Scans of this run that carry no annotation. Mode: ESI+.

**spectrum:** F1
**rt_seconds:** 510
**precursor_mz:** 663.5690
#m/e	Height
123.1176	3
133.1016	3
135.1183	5
147.1203	8
149.1286	3
161.1354	8
175.1504	3
203.1830	5
215.1814	6
217.1930	3
233.2268	4
243.2083	5
259.2390	3
277.2152	7
295.2222	20
367.3365	3
369.3509	100
439.1965	9
477.4463	12
495.2495	20
549.4657	9
551.3290	17
607.3495	3
607.3815	3
607.3984	8
645.5567	10
645.5820	4
663.5661	92

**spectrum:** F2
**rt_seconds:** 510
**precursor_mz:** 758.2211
#m/e	Height
147.0656	2
207.0335	2
221.0849	4
266.9997	1
281.0522	20
295.1030	1
326.9665	2
341.0191	10
355.0720	6
369.1257	1
415.0362	6
429.0897	10
475.0050	1
489.0549	1
503.1063	16
758.2232	100

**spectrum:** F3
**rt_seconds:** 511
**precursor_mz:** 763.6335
#m/e	Height
59.0644	6
184.0735	3
207.0298	1
221.0707	1
223.0800	2
281.0484	2
282.0428	1
283.0445	2
283.0612	1
284.0480	1
343.0102	1
344.0152	1
344.0330	1
357.0721	3
358.0695	2
369.3576	1
370.3442	1
417.0475	3
431.1057	1
439.3367	1
505.1251	4
506.0978	1
507.1078	1
622.6360	3
703.5692	4
763.6286	100

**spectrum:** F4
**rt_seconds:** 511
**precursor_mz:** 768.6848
#m/e	Height
88.1137	18
369.3535	1
371.3593	1
627.5211	1
627.5421	5
627.5685	1
644.4781	3
751.5210	6
768.6832	100

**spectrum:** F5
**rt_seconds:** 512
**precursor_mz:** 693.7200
#m/e	Height
88.1127	12
250.2492	2
262.2533	23
280.2704	3
396.3564	1
606.5993	1
606.6254	3
612.6041	15
625.6462	1
630.6169	100
631.6132	3
648.6323	37
658.5799	7
658.6002	8
676.5801	3
676.6104	2
693.7186	28

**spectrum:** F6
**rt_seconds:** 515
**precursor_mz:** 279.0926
#m/e	Height
54.9845	3
98.9757	65
121.0295	5
149.0230	26
158.9956	43
159.0321	11
173.0450	4
201.0446	39
219.0143	8
219.0535	18
279.0942	100

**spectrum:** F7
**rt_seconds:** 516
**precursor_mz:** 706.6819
#m/e	Height
59.0639	5
175.1428	6
189.1618	6
243.2099	8
263.2329	9
333.2807	37
339.2936	14
385.3479	67
385.3674	8
407.3215	40
409.3310	77
411.3460	80
433.3323	100
435.3585	11
461.3617	10
463.3901	7
489.3796	5
489.4030	7
519.4364	10
545.4519	5
547.4763	55
573.4776	35
601.5236	22
671.5654	93
671.5902	6
689.5487	6
689.5779	52
706.6898	79

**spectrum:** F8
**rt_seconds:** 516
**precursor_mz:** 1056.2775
#m/e	Height
223.0615	1
267.0009	2
281.0500	4
297.0827	1
341.0157	5
355.0708	12
371.0993	17
415.0312	1
429.0898	8
445.1158	11
503.1137	3
519.1337	2
1056.2803	100

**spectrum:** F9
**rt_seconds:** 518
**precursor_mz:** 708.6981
#m/e	Height
59.0669	11
69.0473	7
88.1117	22
386.3509	42
593.5100	16
607.3789	50
645.6362	9
663.4545	56
663.4658	29
667.2266	6
673.5980	6
673.6163	12
708.6987	100

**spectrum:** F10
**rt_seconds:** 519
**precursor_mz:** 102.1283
#m/e	Height
57.0726	2
58.0690	12
60.0484	59
60.0844	16
61.0670	1
72.0825	2
74.0984	9
84.0830	2
102.1297	100

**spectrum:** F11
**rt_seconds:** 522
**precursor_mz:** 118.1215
#m/e	Height
58.0681	18
58.0750	9
59.0728	6
60.0487	1
72.0830	26
75.1048	1
76.0415	6
76.0767	4
86.0992	100
100.1145	4
101.1242	13
118.1236	87

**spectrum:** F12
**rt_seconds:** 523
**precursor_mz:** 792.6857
#m/e	Height
88.1135	28
89.1240	1
306.2813	1
310.3095	1
369.3517	4
651.5509	3
792.6834	100

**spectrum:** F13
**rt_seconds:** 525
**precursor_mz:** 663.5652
#m/e	Height
262.2517	24
263.2503	15
263.2638	7
264.2631	1
267.2830	2
277.2748	1
281.2703	1
369.3397	5
369.3561	8
406.3059	1
439.2060	12
495.2611	35
551.3129	14
551.3264	9
551.3475	8
607.3911	40
607.4251	2
627.6344	12
645.5480	7
645.5747	5
645.6383	100

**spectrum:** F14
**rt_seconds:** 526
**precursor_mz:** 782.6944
#m/e	Height
102.1287	22
125.0021	5
184.0712	100
369.3478	16
437.3744	21
463.3780	13
483.3506	22
495.4431	18
509.4228	18
564.3809	5
565.4862	19
599.4907	42
599.5253	15
623.5273	20
638.5367	5
680.5669	5
723.4706	16
723.5389	16
729.6078	11
765.6221	28
765.6514	34

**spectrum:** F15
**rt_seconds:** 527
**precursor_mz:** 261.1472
#m/e	Height
54.9907	24
98.9733	100
99.9799	33
131.0802	37
139.9971	58
141.0105	29
159.0004	21
159.0262	83
159.0386	10
159.9977	31
160.0352	67
180.9779	11
201.0550	35
261.1441	26

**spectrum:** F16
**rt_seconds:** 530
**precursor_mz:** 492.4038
#m/e	Height
102.1293	100
251.0412	9
307.1037	10
307.1173	3
363.1761	42
369.0100	19
383.0279	11
383.0582	11
411.0972	18
419.2352	35
475.3013	65

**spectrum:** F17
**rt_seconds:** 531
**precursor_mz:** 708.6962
#m/e	Height
59.0632	12
201.1528	1
263.2377	2
264.2658	1
409.3320	16
411.3459	28
435.3454	17
437.3638	5
439.3751	1
463.3788	9
465.3956	2
491.4114	9
493.4306	1
519.4365	7
521.4515	3
547.4735	7
575.5024	22
603.5380	6
632.6322	4
650.6445	1
663.4562	1
667.2432	1
673.5834	1
691.5838	2
691.6170	1
706.3465	1
706.4103	1
708.6952	100

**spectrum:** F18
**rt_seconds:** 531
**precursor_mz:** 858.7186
#m/e	Height
184.0740	100
209.0857	6
397.3827	35
397.4020	17
541.4298	15
547.4755	46
549.4935	36
559.4227	15
559.4510	21
561.4442	5
561.4561	33
573.4872	16
575.5115	37
577.5248	21
585.4189	5
601.5114	59
603.5248	48
613.4781	11
672.6120	25
775.5317	27
793.5310	18
798.4587	12
798.5485	6
798.5724	6
823.6177	6
841.6879	100
841.7240	13

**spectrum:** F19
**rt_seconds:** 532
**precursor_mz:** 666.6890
#m/e	Height
59.0600	7
313.2728	11
369.3427	100
648.6686	47
649.6323	16

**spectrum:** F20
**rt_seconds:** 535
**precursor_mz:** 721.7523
#m/e	Height
59.0647	14
88.1137	38
369.3523	11
369.3764	1
370.3589	16
370.3875	5
451.2226	18
580.5309	12
634.6528	26
648.4521	2
658.6585	17
686.6235	11
704.5638	4
721.7602	100

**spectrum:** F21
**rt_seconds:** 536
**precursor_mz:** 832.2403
#m/e	Height
147.0661	1
207.0324	1
221.0844	6
266.9982	2
281.0517	11
295.1037	1
326.9657	1
341.0188	4
355.0705	31
369.1242	1
400.9858	1
415.0381	4
429.0903	5
489.0550	1
503.1083	5
577.1265	2
815.2095	1
832.2400	100

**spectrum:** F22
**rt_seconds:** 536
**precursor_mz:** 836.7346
#m/e	Height
184.0700	10
221.0833	11
261.2213	11
268.9952	10
281.0523	17
282.0413	14
283.0481	13
343.0127	11
355.0694	27
356.0719	26
357.0715	48
358.0689	20
359.0708	18
505.0917	13
506.1154	13
523.4766	38
537.4490	12
545.4605	24
547.4725	9
573.4872	21
575.5171	9
591.5052	18
619.5316	11
672.6224	10
716.4555	10
732.5564	9
801.6927	99
836.7337	100

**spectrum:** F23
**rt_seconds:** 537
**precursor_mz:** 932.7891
#m/e	Height
88.1142	2
277.2084	1
491.3622	2
493.3836	6
495.4027	1
531.4072	1
533.4185	7
577.5132	2
578.5263	1
579.5309	1
597.4733	1
603.5366	12
604.5402	1
613.4774	2
615.4951	8
617.5251	1
631.5007	1
632.4866	2
633.5000	3
641.5173	1
797.6627	1
797.6954	1
853.7325	1
879.7361	3
879.7631	2
897.7512	10
915.7487	1
932.7839	100

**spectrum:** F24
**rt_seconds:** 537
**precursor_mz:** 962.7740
#m/e	Height
309.2191	3
311.2379	6
337.2822	3
361.2715	2
599.5031	20
600.5024	5
601.5225	40
621.4847	4
623.4969	9
623.5318	11
625.5206	13
645.4734	6
645.4956	2
647.5057	7
671.4788	3
731.5092	2
731.5912	3
875.7386	8
893.7009	3
893.7390	3
902.5653	3
909.7592	3
927.6918	5
927.7446	100
927.7933	4
944.7362	3
944.7620	9
945.8102	4

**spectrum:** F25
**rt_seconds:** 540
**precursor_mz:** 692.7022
#m/e	Height
59.0641	37
88.1114	45
177.1336	16
264.1709	10
339.2984	22
347.1872	56
348.1741	89
369.3423	100
393.3362	24
403.2297	36
404.2506	36
577.5197	29
601.4982	59
601.5226	28
657.5721	61
657.5912	92
657.6619	31

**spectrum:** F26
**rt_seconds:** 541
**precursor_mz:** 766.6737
#m/e	Height
88.1139	13
100.1143	5
102.1295	2
103.1340	1
184.0726	2
319.1945	1
369.3539	1
486.3544	2
563.5144	1
577.5168	2
580.5253	3
581.5410	3
622.4791	1
703.5093	1
749.6065	1
766.6721	100

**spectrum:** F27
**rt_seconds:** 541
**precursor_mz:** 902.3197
#m/e	Height
59.0648	34
88.1110	7
88.1162	21
184.0750	11
267.2076	4
575.5000	100
597.5130	19
601.5251	19
629.4708	26
866.7233	46
867.6831	23
885.7110	23

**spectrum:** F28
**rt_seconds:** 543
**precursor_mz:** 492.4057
#m/e	Height
60.0842	1
88.1128	3
102.1285	100
251.0471	15
307.1069	21
363.1728	34
369.0138	12
369.0314	5
383.0728	7
397.0703	3
411.0782	5
411.0877	4
411.1039	14
419.2336	28
475.2682	2
475.2988	29
492.4051	51

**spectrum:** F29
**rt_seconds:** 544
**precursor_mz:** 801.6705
#m/e	Height
59.0587	1
59.0658	2
88.1126	12
89.1156	1
184.0721	4
219.1741	6
392.2863	1
783.5701	3
801.6790	100

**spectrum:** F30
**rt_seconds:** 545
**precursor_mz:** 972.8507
#m/e	Height
74.0929	1
88.1151	8
102.1286	10
339.2740	5
575.5025	2
577.5130	7
577.5352	3
603.5428	13
605.5639	9
613.4807	5
623.3115	5
793.5657	3
847.5440	3
907.6578	25
937.7294	14
954.7089	8
972.8514	100

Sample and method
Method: positive ion mode
Run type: pooled QC
Dataset: Metabolomics Workbench ST000675 - GNPS - Effects of rosiglitazone treatment on lipid composition
